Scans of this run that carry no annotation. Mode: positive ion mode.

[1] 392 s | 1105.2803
261.037;93,
325.112;90,
326.117;19,
423.093;100,
424.092;20,
487.168;35,
519.153;10,
521.071;23,
522.076;13,
585.134;14,
649.220;38,
747.204;41,
845.176;34,
846.176;12

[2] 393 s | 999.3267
98.987;5,
127.038;4,
145.050;19,
163.059;23,
225.016;12,
261.037;100,
262.039;6,
289.089;4,
325.114;86,
326.117;9,
423.089;34,
424.091;5,
487.166;13,
649.209;4

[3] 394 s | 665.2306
98.984;11,
132.066;7,
145.049;4,
197.095;11,
225.088;95,
226.090;7,
231.097;7,
241.082;11,
243.099;100,
244.095;10,
259.090;14,
261.037;12,
461.037;8,
622.022;5

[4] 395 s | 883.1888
261.045;5,
347.098;5,
363.074;12,
461.037;100,
462.036;24,
463.039;9,
479.044;25,
480.051;6,
541.001;7,
559.010;27,
577.020;6,
767.134;6,
785.143;18,
786.139;10

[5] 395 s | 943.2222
145.050;35,
163.061;23,
225.014;11,
261.037;100,
275.994;8,
325.115;72,
326.117;12,
344.080;18,
347.143;7,
423.089;28,
425.120;7,
461.045;8,
506.130;13,
555.121;8

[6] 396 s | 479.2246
98.062;7,
127.084;6,
155.080;100,
156.083;9,
190.967;8,
196.953;6,
203.913;6,
214.962;6,
287.988;5,
298.983;12,
314.953;4,
316.992;10,
401.011;4,
461.029;12

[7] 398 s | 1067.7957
163.061;16,
261.037;84,
325.115;100,
326.116;14,
347.095;28,
423.089;83,
445.075;48,
487.167;37,
488.170;11,
521.065;21,
649.220;20,
747.193;32,
845.161;17,
867.148;27

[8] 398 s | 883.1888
261.035;15,
347.097;11,
363.072;6,
443.020;7,
461.041;100,
462.035;19,
479.050;15,
480.049;6,
503.037;5,
559.008;33,
623.092;6,
702.137;5,
767.131;6,
785.134;27

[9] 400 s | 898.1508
163.059;29,
261.039;85,
275.996;24,
313.950;44,
325.116;50,
326.116;20,
331.961;40,
378.030;100,
423.093;27,
475.999;46,
477.015;18,
479.028;22,
540.083;33,
702.135;36

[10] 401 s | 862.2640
98.985;13,
127.039;11,
145.049;32,
163.062;35,
225.016;22,
261.036;100,
262.040;13,
325.114;68,
344.087;29,
347.095;47,
423.090;15,
461.036;23,
506.141;18,
785.140;20

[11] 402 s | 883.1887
163.056;6,
316.993;12,
325.114;6,
347.101;8,
363.078;8,
401.020;7,
461.037;100,
462.043;19,
477.012;6,
479.050;32,
541.013;8,
559.016;28,
785.141;23,
786.146;7

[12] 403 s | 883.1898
163.060;5,
316.994;6,
347.090;10,
363.065;17,
445.080;4,
461.035;100,
462.040;14,
479.042;12,
541.011;7,
559.017;41,
560.010;5,
561.023;5,
702.118;5,
785.151;19

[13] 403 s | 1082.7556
145.050;8,
163.062;11,
261.037;47,
325.111;100,
326.116;11,
327.111;7,
347.093;9,
423.087;27,
424.093;8,
487.170;19,
573.976;11,
649.227;10,
800.103;13,
898.076;15

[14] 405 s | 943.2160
98.987;13,
163.063;39,
225.014;28,
261.036;100,
262.045;22,
275.167;10,
289.090;29,
325.113;84,
326.120;23,
347.092;12,
423.089;20,
445.067;16,
785.135;11,
883.156;11

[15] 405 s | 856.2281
98.985;7,
145.050;14,
163.059;17,
225.016;9,
261.039;100,
325.115;89,
326.119;11,
347.095;93,
348.099;9,
416.874;11,
423.091;43,
445.072;76,
487.165;11,
747.189;7

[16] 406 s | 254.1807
98.064;5,
125.070;14,
155.077;2,
166.134;2,
167.119;17,
168.124;3,
194.128;5,
195.113;100,
196.118;14,
197.125;3,
237.136;3

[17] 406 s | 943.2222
98.986;20,
127.035;19,
145.050;35,
163.060;33,
225.015;30,
261.037;100,
325.112;66,
326.119;17,
344.091;12,
378.029;13,
423.079;15,
487.173;13,
506.125;11,
506.167;10

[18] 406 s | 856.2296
98.987;8,
145.049;24,
163.060;21,
225.014;9,
261.036;98,
325.113;81,
326.118;11,
347.096;100,
348.102;22,
423.093;48,
424.091;7,
445.072;83,
487.160;12,
769.174;10

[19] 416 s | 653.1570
145.048;31,
146.053;15,
225.017;15,
231.097;100,
232.099;12,
261.036;25,
344.087;87,
347.092;13,
425.118;10,
461.035;71,
462.043;12,
479.042;9,
506.133;15,
559.021;17

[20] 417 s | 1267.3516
145.049;7,
163.061;11,
261.037;55,
325.114;100,
326.117;14,
423.089;44,
424.095;6,
487.166;29,
488.170;7,
521.069;8,
649.219;16,
747.199;18,
748.199;7,
845.171;8

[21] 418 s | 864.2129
145.052;8,
163.059;16,
225.013;9,
261.038;45,
325.114;35,
344.090;5,
347.095;100,
348.099;6,
423.088;12,
445.073;54,
487.161;5,
506.139;14,
559.023;6,
785.137;9

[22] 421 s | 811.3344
97.029;8,
127.039;24,
145.051;100,
145.100;7,
146.059;6,
163.060;73,
164.060;10,
271.083;7,
304.009;7,
325.117;55,
347.097;10,
378.018;6,
524.894;7,
596.675;8

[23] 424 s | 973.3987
127.038;13,
145.050;58,
146.063;6,
163.060;81,
181.078;5,
289.094;17,
290.096;7,
292.980;4,
325.115;100,
326.109;13,
327.124;4,
347.103;13,
577.017;5,
883.121;4

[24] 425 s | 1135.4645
127.041;8,
145.051;35,
146.051;6,
163.060;39,
164.062;5,
261.035;3,
289.096;8,
290.087;4,
325.113;100,
326.118;23,
327.117;5,
347.099;4,
487.166;16,
488.170;4

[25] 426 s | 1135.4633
98.986;3,
127.037;4,
145.050;39,
163.062;43,
164.062;6,
289.097;17,
290.109;3,
325.116;100,
326.114;14,
326.215;3,
327.113;8,
347.096;10,
467.061;2,
487.172;11

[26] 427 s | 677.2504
127.039;12,
136.064;13,
145.049;16,
163.062;34,
252.107;18,
254.163;23,
325.116;19,
347.098;100,
378.025;14,
425.119;20,
445.061;12,
540.075;12,
587.677;18,
596.677;21

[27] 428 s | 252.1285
98.062;8,
117.055;4,
119.036;5,
122.099;2,
125.070;8,
136.062;83,
137.065;8,
167.117;19,
194.130;4,
195.113;100,
196.115;6,
196.955;2

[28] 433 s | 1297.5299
97.027;4,
127.038;5,
145.048;16,
163.061;26,
233.058;3,
289.096;7,
325.115;100,
326.119;10,
405.083;4,
487.166;39,
488.178;6,
489.174;5,
649.209;7,
650.227;6

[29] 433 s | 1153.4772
109.029;5,
145.049;21,
163.061;38,
164.063;5,
325.113;100,
327.124;6,
342.139;5,
347.094;13,
348.097;6,
375.187;5,
462.058;6,
487.162;19,
726.109;6,
793.053;6

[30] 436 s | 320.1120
113.047;7,
165.901;6,
166.012;6,
192.074;14,
205.114;6,
214.052;9,
230.090;100,
231.092;36,
240.079;14,
247.057;6,
256.074;5,
258.085;79,
259.089;14,
261.041;9

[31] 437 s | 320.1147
127.088;8,
129.129;6,
157.078;5,
158.094;5,
168.087;7,
192.073;19,
230.092;100,
231.097;10,
240.086;6,
256.071;5,
258.087;68,
259.090;19,
284.077;5,
318.122;6

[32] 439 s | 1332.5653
145.047;7,
163.063;8,
286.146;5,
289.092;13,
325.114;100,
325.286;5,
326.118;15,
451.146;7,
457.204;5,
487.161;39,
488.164;5,
649.213;16,
650.226;11,
812.290;6

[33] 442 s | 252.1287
98.058;8,
125.074;14,
136.063;100,
137.105;7,
149.031;7,
167.120;20,
175.118;8,
191.041;7,
194.127;9,
194.960;6,
195.114;65,
202.968;6,
223.018;7,
237.129;8

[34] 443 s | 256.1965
98.060;46,
99.096;12,
124.113;16,
125.072;7,
152.112;12,
156.082;6,
167.146;5,
168.121;9,
169.133;51,
170.136;7,
184.956;8,
195.112;40,
197.128;100,
198.129;7

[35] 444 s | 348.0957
97.027;4,
131.862;4,
136.061;100,
137.067;10,
164.079;4,
173.131;10,
183.076;4,
184.992;4,
214.083;5,
261.979;5,
281.142;5,
315.128;5,
333.166;6,
336.095;4

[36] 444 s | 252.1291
136.061;51,
147.112;8,
166.057;6,
166.141;8,
166.976;7,
167.091;6,
167.127;11,
175.110;7,
178.128;6,
195.113;100,
201.007;7,
215.139;9,
217.081;7,
235.117;7

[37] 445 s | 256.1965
98.056;7,
124.111;5,
125.073;8,
127.092;8,
152.107;20,
169.134;41,
195.116;29,
196.111;6,
196.144;6,
197.129;100,
198.130;13,
211.155;5,
239.150;10,
240.157;7

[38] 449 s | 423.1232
97.030;14,
98.985;100,
109.028;5,
127.044;8,
127.064;6,
142.082;5,
145.049;25,
145.111;7,
163.063;7,
164.121;6,
225.018;12,
247.090;5,
271.983;7,
324.143;6

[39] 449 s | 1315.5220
136.059;14,
163.060;36,
201.084;6,
289.096;14,
325.114;100,
326.112;16,
327.122;6,
348.067;23,
487.164;36,
488.162;14,
533.236;5,
546.330;7,
649.215;14,
811.293;8

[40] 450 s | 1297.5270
136.063;3,
145.050;13,
163.060;18,
260.221;2,
289.087;5,
325.113;100,
326.119;14,
329.188;3,
348.069;7,
451.147;3,
487.170;20,
488.169;2,
649.231;5,
759.036;2

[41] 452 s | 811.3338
97.031;8,
98.035;8,
109.027;8,
127.040;25,
145.048;96,
146.053;9,
163.060;100,
164.070;8,
271.074;10,
289.088;15,
325.113;45,
581.408;8,
637.015;8,
704.177;10

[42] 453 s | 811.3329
97.030;8,
99.045;6,
127.040;28,
136.061;7,
145.050;100,
146.055;19,
163.060;59,
185.126;7,
263.076;6,
289.086;13,
320.089;6,
325.114;55,
326.123;6,
348.072;11

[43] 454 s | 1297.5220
145.048;11,
163.062;29,
247.082;2,
272.088;3,
289.090;8,
307.101;3,
325.115;100,
326.119;16,
327.118;5,
348.063;8,
487.165;28,
488.162;3,
649.203;5,
1016.201;2

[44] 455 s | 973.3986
97.036;7,
127.041;16,
145.047;42,
163.060;100,
212.054;10,
247.069;8,
289.091;9,
325.114;84,
326.119;17,
348.067;14,
370.062;7,
433.137;8,
487.169;8,
513.974;9

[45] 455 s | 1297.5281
127.038;4,
145.049;8,
163.059;19,
164.072;3,
289.094;6,
325.114;100,
326.121;15,
347.107;3,
348.072;5,
351.160;3,
487.162;18,
488.168;5,
649.219;6,
1134.541;3

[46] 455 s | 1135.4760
127.038;8,
145.050;16,
163.060;18,
163.096;4,
325.115;100,
326.117;10,
327.116;6,
347.094;4,
348.071;6,
351.160;5,
414.166;4,
487.169;6,
488.167;7,
748.054;4

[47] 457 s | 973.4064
127.039;7,
129.957;6,
136.065;7,
145.051;63,
155.083;8,
163.058;50,
181.045;6,
289.098;14,
325.112;100,
326.116;12,
347.090;13,
348.072;21,
351.160;6,
370.043;9

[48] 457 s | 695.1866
136.062;100,
137.061;10,
157.077;6,
185.043;7,
198.125;6,
296.881;6,
348.071;73,
349.077;22,
378.029;10,
541.097;7,
621.182;7,
622.029;64,
623.025;12,
624.016;8

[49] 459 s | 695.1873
136.063;100,
136.123;8,
163.064;6,
234.932;7,
242.064;6,
336.941;6,
348.073;82,
349.076;7,
451.888;7,
478.915;8,
541.010;10,
596.689;6,
622.029;95,
623.049;7

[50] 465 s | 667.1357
109.032;4,
145.048;10,
163.062;14,
185.038;4,
325.119;8,
326.119;3,
348.072;3,
370.062;3,
622.027;100,
623.030;17

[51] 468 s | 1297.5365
145.028;3,
145.049;18,
163.061;22,
289.095;7,
325.112;100,
326.113;20,
327.119;6,
348.079;9,
451.142;5,
487.166;24,
488.167;3,
649.219;9,
1015.657;4,
1111.701;3

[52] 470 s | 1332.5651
127.038;7,
163.062;20,
289.093;7,
307.113;7,
325.111;100,
326.117;18,
348.067;21,
350.078;7,
487.173;30,
488.167;23,
649.221;16,
650.231;7,
812.278;7,
965.983;7

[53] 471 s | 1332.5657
163.057;10,
253.077;7,
290.091;11,
325.117;100,
326.121;15,
341.223;7,
349.197;7,
400.237;8,
487.168;34,
649.220;13,
650.227;8,
974.326;7,
1071.697;8,
1190.162;7

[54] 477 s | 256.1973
97.076;9,
98.059;17,
124.111;5,
139.087;7,
150.102;8,
152.105;25,
167.121;6,
169.136;76,
170.138;6,
195.116;12,
196.116;5,
197.130;100,
198.140;9,
211.148;6

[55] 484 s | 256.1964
98.062;6,
99.090;6,
102.092;3,
124.112;10,
127.087;8,
136.100;3,
140.084;4,
152.106;19,
153.114;7,
169.133;46,
195.112;4,
197.129;100,
198.133;16,
239.149;3

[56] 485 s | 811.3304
145.049;100,
146.053;11,
163.061;63,
222.134;7,
226.071;5,
290.050;7,
296.953;6,
325.117;38,
326.120;9,
424.121;6,
525.876;6,
603.937;10,
657.146;6,
759.907;5

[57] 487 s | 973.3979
97.028;8,
127.040;6,
137.068;5,
145.049;48,
163.060;61,
256.181;6,
289.097;20,
307.101;9,
325.111;100,
326.115;6,
347.115;6,
487.158;7,
488.165;8,
787.713;6

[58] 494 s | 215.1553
102.058;3,
107.061;7,
125.071;100,
126.072;6,
133.077;14,
134.071;4,
138.084;4,
158.083;10,
159.090;10,
173.108;33,
174.107;5,
195.078;15,
196.077;8,
198.104;12

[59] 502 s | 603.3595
129.102;5,
130.050;4,
136.076;8,
147.077;18,
169.134;11,
197.127;21,
226.119;4,
227.103;8,
233.128;8,
244.130;100,
245.133;11,
261.124;6,
407.193;11,
504.244;5

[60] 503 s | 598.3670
127.087;47,
155.082;100,
183.150;51,
211.144;25,
238.119;21,
240.171;22,
244.129;23,
256.131;23,
268.166;28,
286.177;71,
295.142;40,
313.153;27,
343.200;36,
447.228;34

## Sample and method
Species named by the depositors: Colostethus panamansis
Acquired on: maXis
Setting: ventral skin
Extract: ethyl acetate
Medium: R2A broth
Dataset: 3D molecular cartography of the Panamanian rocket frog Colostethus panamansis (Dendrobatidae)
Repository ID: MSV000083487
